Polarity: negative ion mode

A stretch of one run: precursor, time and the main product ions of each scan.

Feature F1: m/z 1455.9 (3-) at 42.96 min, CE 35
m/z 1401.8 I 269
m/z 1408.2 I 246
m/z 1413.1 I 357
m/z 1416.1 I 543
m/z 1416.9 I 546
m/z 1418.7 I 483
m/z 1420.4 I 317
m/z 1421.8 I 571
m/z 1422.7 I 661
m/z 1423.6 I 373
m/z 1426.6 I 551
m/z 1427.5 I 556
m/z 1428.4 I 579
m/z 1429.4 I 381
m/z 1431.7 I 367
m/z 1432.8 I 581
m/z 1433.9 I 999
m/z 1434.7 I 762

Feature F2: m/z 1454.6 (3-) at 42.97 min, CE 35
m/z 1396.1 I 136
m/z 1404.1 I 167
m/z 1405.4 I 274
m/z 1408.2 I 137
m/z 1411.9 I 260
m/z 1415.8 I 418
m/z 1416.6 I 329
m/z 1418.5 I 186
m/z 1419.3 I 235
m/z 1422.0 I 446
m/z 1423.0 I 494
m/z 1426.1 I 462
m/z 1427.0 I 485
m/z 1427.8 I 640
m/z 1428.9 I 215
m/z 1432.0 I 374
m/z 1433.1 I 475
m/z 1434.1 I 999

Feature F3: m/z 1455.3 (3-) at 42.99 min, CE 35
m/z 1405.6 I 310
m/z 1410.2 I 318
m/z 1412.7 I 417
m/z 1415.6 I 338
m/z 1416.5 I 901
m/z 1417.5 I 303
m/z 1418.6 I 424
m/z 1419.6 I 363
m/z 1422.5 I 850
m/z 1423.4 I 488
m/z 1426.6 I 818
m/z 1427.3 I 758
m/z 1428.1 I 461
m/z 1429.1 I 330
m/z 1432.4 I 614
m/z 1433.8 I 999
m/z 1434.7 I 889
m/z 1437.7 I 319

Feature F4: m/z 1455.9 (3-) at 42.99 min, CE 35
m/z 1402.3 I 235
m/z 1413.5 I 253
m/z 1416.0 I 534
m/z 1416.8 I 283
m/z 1417.5 I 335
m/z 1418.5 I 258
m/z 1419.3 I 249
m/z 1420.2 I 336
m/z 1421.5 I 373
m/z 1422.4 I 471
m/z 1423.3 I 681
m/z 1426.7 I 625
m/z 1427.6 I 751
m/z 1428.6 I 690
m/z 1432.4 I 508
m/z 1433.5 I 999
m/z 1434.5 I 638
m/z 1437.7 I 308

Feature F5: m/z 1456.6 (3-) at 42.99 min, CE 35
m/z 1411.0 I 293
m/z 1413.6 I 360
m/z 1415.7 I 301
m/z 1416.4 I 380
m/z 1417.0 I 289
m/z 1417.8 I 258
m/z 1418.8 I 359
m/z 1421.5 I 344
m/z 1422.6 I 876
m/z 1426.3 I 280
m/z 1427.1 I 641
m/z 1427.8 I 683
m/z 1428.7 I 724
m/z 1429.7 I 270
m/z 1432.6 I 482
m/z 1433.6 I 905
m/z 1434.5 I 999
m/z 1438.0 I 470

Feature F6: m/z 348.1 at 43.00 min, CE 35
m/z 207.0 I 999
m/z 208.0 I 50
m/z 278.8 I 46
m/z 280.9 I 23
m/z 290.8 I 373
m/z 304.0 I 986
m/z 305.0 I 51

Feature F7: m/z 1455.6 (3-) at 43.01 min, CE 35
m/z 1401.3 I 247
m/z 1411.7 I 279
m/z 1412.6 I 382
m/z 1413.4 I 246
m/z 1416.2 I 551
m/z 1417.1 I 424
m/z 1419.1 I 309
m/z 1421.4 I 234
m/z 1422.4 I 817
m/z 1423.2 I 705
m/z 1426.5 I 636
m/z 1427.3 I 633
m/z 1428.0 I 623
m/z 1429.0 I 664
m/z 1432.5 I 424
m/z 1433.7 I 999
m/z 1434.8 I 536
m/z 1437.4 I 245

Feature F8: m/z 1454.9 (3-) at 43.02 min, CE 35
m/z 1402.0 I 250
m/z 1404.9 I 209
m/z 1410.5 I 237
m/z 1412.8 I 504
m/z 1416.4 I 820
m/z 1417.4 I 307
m/z 1418.3 I 234
m/z 1419.1 I 219
m/z 1420.7 I 208
m/z 1422.1 I 634
m/z 1423.0 I 643
m/z 1426.5 I 600
m/z 1427.6 I 999
m/z 1428.5 I 548
m/z 1432.5 I 384
m/z 1433.3 I 517
m/z 1434.1 I 883
m/z 1435.0 I 226

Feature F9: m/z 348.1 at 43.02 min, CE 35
m/z 207.0 I 959
m/z 208.0 I 55
m/z 278.8 I 73
m/z 281.0 I 35
m/z 290.8 I 375
m/z 304.0 I 999
m/z 305.0 I 66

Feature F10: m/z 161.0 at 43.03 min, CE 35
m/z 72.7 I 37
m/z 88.8 I 50
m/z 92.8 I 42
m/z 114.8 I 34
m/z 116.9 I 73
m/z 124.8 I 878
m/z 141.2 I 53
m/z 142.9 I 68
m/z 160.9 I 999

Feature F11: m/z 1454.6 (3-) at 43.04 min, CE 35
m/z 1405.7 I 136
m/z 1412.9 I 394
m/z 1416.1 I 271
m/z 1417.0 I 412
m/z 1418.0 I 210
m/z 1419.2 I 261
m/z 1421.9 I 191
m/z 1422.8 I 475
m/z 1423.7 I 278
m/z 1426.4 I 289
m/z 1427.4 I 350
m/z 1428.1 I 517
m/z 1429.0 I 401
m/z 1432.2 I 234
m/z 1433.0 I 189
m/z 1433.9 I 999
m/z 1434.8 I 220
m/z 1437.6 I 154

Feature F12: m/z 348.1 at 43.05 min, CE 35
m/z 206.9 I 943
m/z 208.0 I 39
m/z 278.8 I 59
m/z 280.9 I 28
m/z 290.9 I 354
m/z 304.0 I 999
m/z 305.0 I 73

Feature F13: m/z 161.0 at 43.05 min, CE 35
m/z 58.7 I 30
m/z 73.0 I 27
m/z 80.7 I 12
m/z 89.1 I 13
m/z 98.9 I 15
m/z 112.9 I 19
m/z 115.0 I 14
m/z 115.8 I 32
m/z 124.9 I 467
m/z 130.9 I 69
m/z 132.2 I 20
m/z 134.0 I 12
m/z 142.4 I 55
m/z 143.1 I 33
m/z 161.0 I 999

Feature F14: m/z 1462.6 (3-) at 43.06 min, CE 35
m/z 1415.2 I 373
m/z 1419.5 I 521
m/z 1420.4 I 319
m/z 1423.7 I 531
m/z 1424.9 I 370
m/z 1425.8 I 907
m/z 1426.6 I 738
m/z 1427.6 I 315
m/z 1429.1 I 425
m/z 1429.8 I 551
m/z 1430.5 I 999
m/z 1434.0 I 684
m/z 1435.1 I 329
m/z 1436.2 I 571
m/z 1437.0 I 531
m/z 1440.1 I 433
m/z 1440.9 I 861
m/z 1441.7 I 703

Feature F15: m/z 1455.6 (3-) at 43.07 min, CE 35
m/z 1404.7 I 356
m/z 1411.4 I 467
m/z 1412.4 I 421
m/z 1416.7 I 612
m/z 1417.8 I 354
m/z 1418.8 I 492
m/z 1421.5 I 384
m/z 1422.3 I 484
m/z 1423.0 I 441
m/z 1423.8 I 320
m/z 1426.3 I 530
m/z 1427.4 I 903
m/z 1428.2 I 458
m/z 1428.8 I 369
m/z 1432.5 I 468
m/z 1433.5 I 999
m/z 1434.4 I 791
m/z 1437.5 I 382

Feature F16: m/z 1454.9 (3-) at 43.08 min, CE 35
m/z 1402.3 I 313
m/z 1412.7 I 513
m/z 1413.7 I 247
m/z 1416.0 I 271
m/z 1416.9 I 537
m/z 1417.7 I 312
m/z 1418.7 I 334
m/z 1421.5 I 307
m/z 1422.3 I 385
m/z 1423.0 I 715
m/z 1426.6 I 355
m/z 1427.5 I 944
m/z 1428.7 I 492
m/z 1429.6 I 261
m/z 1431.6 I 233
m/z 1432.5 I 424
m/z 1433.3 I 772
m/z 1434.2 I 999

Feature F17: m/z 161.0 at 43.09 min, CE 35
m/z 72.9 I 144
m/z 89.0 I 47
m/z 96.8 I 27
m/z 98.6 I 43
m/z 113.2 I 123
m/z 124.9 I 538
m/z 126.0 I 57
m/z 129.0 I 73
m/z 161.0 I 999

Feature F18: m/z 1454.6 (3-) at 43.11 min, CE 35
m/z 1405.3 I 229
m/z 1412.0 I 270
m/z 1412.9 I 376
m/z 1416.1 I 701
m/z 1417.1 I 531
m/z 1418.9 I 283
m/z 1419.8 I 249
m/z 1422.1 I 530
m/z 1423.0 I 570
m/z 1423.7 I 222
m/z 1426.4 I 392
m/z 1427.3 I 795
m/z 1428.2 I 701
m/z 1429.1 I 378
m/z 1431.9 I 370
m/z 1432.8 I 527
m/z 1433.8 I 999
m/z 1434.7 I 554

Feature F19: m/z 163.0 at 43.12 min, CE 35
m/z 85.8 I 13
m/z 89.0 I 12
m/z 94.8 I 72
m/z 107.0 I 20
m/z 115.9 I 11
m/z 116.9 I 35
m/z 118.9 I 66
m/z 120.1 I 6
m/z 125.0 I 269
m/z 126.1 I 99
m/z 126.9 I 201
m/z 131.9 I 11
m/z 135.8 I 10
m/z 162.8 I 999

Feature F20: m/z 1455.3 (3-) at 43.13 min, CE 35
m/z 1405.4 I 245
m/z 1406.8 I 199
m/z 1412.7 I 272
m/z 1413.6 I 196
m/z 1415.7 I 205
m/z 1416.4 I 375
m/z 1417.3 I 394
m/z 1421.2 I 170
m/z 1422.3 I 474
m/z 1423.2 I 410
m/z 1426.6 I 295
m/z 1427.7 I 999
m/z 1428.8 I 307
m/z 1429.6 I 218
m/z 1432.3 I 249
m/z 1433.3 I 578
m/z 1434.1 I 583
m/z 1434.9 I 295

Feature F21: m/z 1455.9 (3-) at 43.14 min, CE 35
m/z 1410.8 I 301
m/z 1412.1 I 390
m/z 1415.9 I 651
m/z 1416.8 I 563
m/z 1419.2 I 422
m/z 1420.3 I 366
m/z 1422.3 I 875
m/z 1423.3 I 793
m/z 1426.2 I 480
m/z 1427.1 I 651
m/z 1427.9 I 897
m/z 1428.7 I 467
m/z 1429.5 I 343
m/z 1432.8 I 296
m/z 1433.6 I 999
m/z 1434.2 I 487
m/z 1434.9 I 499
m/z 1437.6 I 405

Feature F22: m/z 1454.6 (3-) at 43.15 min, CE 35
m/z 1401.9 I 233
m/z 1404.6 I 233
m/z 1405.7 I 250
m/z 1411.3 I 245
m/z 1412.6 I 470
m/z 1413.4 I 260
m/z 1416.0 I 525
m/z 1416.7 I 449
m/z 1420.7 I 238
m/z 1421.8 I 355
m/z 1422.8 I 999
m/z 1426.2 I 625
m/z 1427.0 I 558
m/z 1427.8 I 679
m/z 1428.8 I 521
m/z 1432.8 I 691
m/z 1433.5 I 451
m/z 1434.3 I 858

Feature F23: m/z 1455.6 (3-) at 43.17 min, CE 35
m/z 1405.7 I 174
m/z 1411.2 I 285
m/z 1412.3 I 175
m/z 1413.5 I 306
m/z 1416.1 I 315
m/z 1417.0 I 625
m/z 1420.8 I 187
m/z 1422.2 I 411
m/z 1423.0 I 531
m/z 1426.5 I 417
m/z 1427.4 I 443
m/z 1428.1 I 641
m/z 1429.1 I 497
m/z 1432.5 I 231
m/z 1433.4 I 536
m/z 1434.3 I 999
m/z 1435.3 I 308
m/z 1438.1 I 231

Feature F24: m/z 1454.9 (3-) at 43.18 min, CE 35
m/z 1404.9 I 263
m/z 1407.3 I 157
m/z 1410.9 I 232
m/z 1412.0 I 220
m/z 1413.7 I 177
m/z 1416.0 I 248
m/z 1416.7 I 473
m/z 1417.4 I 284
m/z 1418.8 I 348
m/z 1422.2 I 384
m/z 1423.0 I 334
m/z 1426.2 I 321
m/z 1427.3 I 580
m/z 1428.3 I 452
m/z 1429.2 I 277
m/z 1432.6 I 236
m/z 1433.7 I 999
m/z 1434.6 I 413

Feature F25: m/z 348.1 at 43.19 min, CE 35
m/z 207.0 I 949
m/z 208.1 I 55
m/z 278.9 I 70
m/z 281.0 I 31
m/z 291.0 I 355
m/z 304.0 I 999
m/z 305.0 I 73

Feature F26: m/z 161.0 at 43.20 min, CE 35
m/z 59.0 I 37
m/z 113.0 I 59
m/z 125.0 I 729
m/z 131.8 I 60
m/z 160.9 I 999

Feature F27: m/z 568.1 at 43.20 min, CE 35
m/z 207.0 I 167
m/z 218.8 I 34
m/z 304.0 I 102
m/z 322.9 I 24
m/z 325.0 I 34
m/z 347.9 I 999
m/z 349.0 I 40
m/z 432.6 I 28
m/z 479.1 I 37
m/z 498.7 I 52
m/z 500.0 I 48
m/z 500.8 I 85
m/z 521.0 I 71
m/z 521.9 I 42
m/z 522.7 I 30
m/z 524.2 I 56

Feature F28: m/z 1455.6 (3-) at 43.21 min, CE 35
m/z 1402.0 I 252
m/z 1405.7 I 220
m/z 1412.9 I 341
m/z 1416.4 I 728
m/z 1417.6 I 357
m/z 1418.7 I 335
m/z 1419.5 I 242
m/z 1421.5 I 258
m/z 1422.4 I 639
m/z 1423.4 I 525
m/z 1427.2 I 883
m/z 1428.3 I 635
m/z 1429.3 I 317
m/z 1432.4 I 264
m/z 1433.5 I 999
m/z 1434.4 I 651
m/z 1435.2 I 416
m/z 1437.5 I 280

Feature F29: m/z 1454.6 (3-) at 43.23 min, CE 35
m/z 1401.5 I 267
m/z 1407.4 I 369
m/z 1410.6 I 272
m/z 1412.7 I 436
m/z 1416.3 I 657
m/z 1417.3 I 622
m/z 1418.4 I 312
m/z 1419.2 I 419
m/z 1421.6 I 299
m/z 1422.7 I 857
m/z 1423.6 I 272
m/z 1426.0 I 449
m/z 1427.1 I 767
m/z 1428.0 I 999
m/z 1429.1 I 435
m/z 1432.3 I 540
m/z 1433.9 I 888
m/z 1434.8 I 619

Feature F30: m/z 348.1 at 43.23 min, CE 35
m/z 207.0 I 999
m/z 208.1 I 42
m/z 279.0 I 63
m/z 280.8 I 25
m/z 290.9 I 417
m/z 304.0 I 963
m/z 305.1 I 65
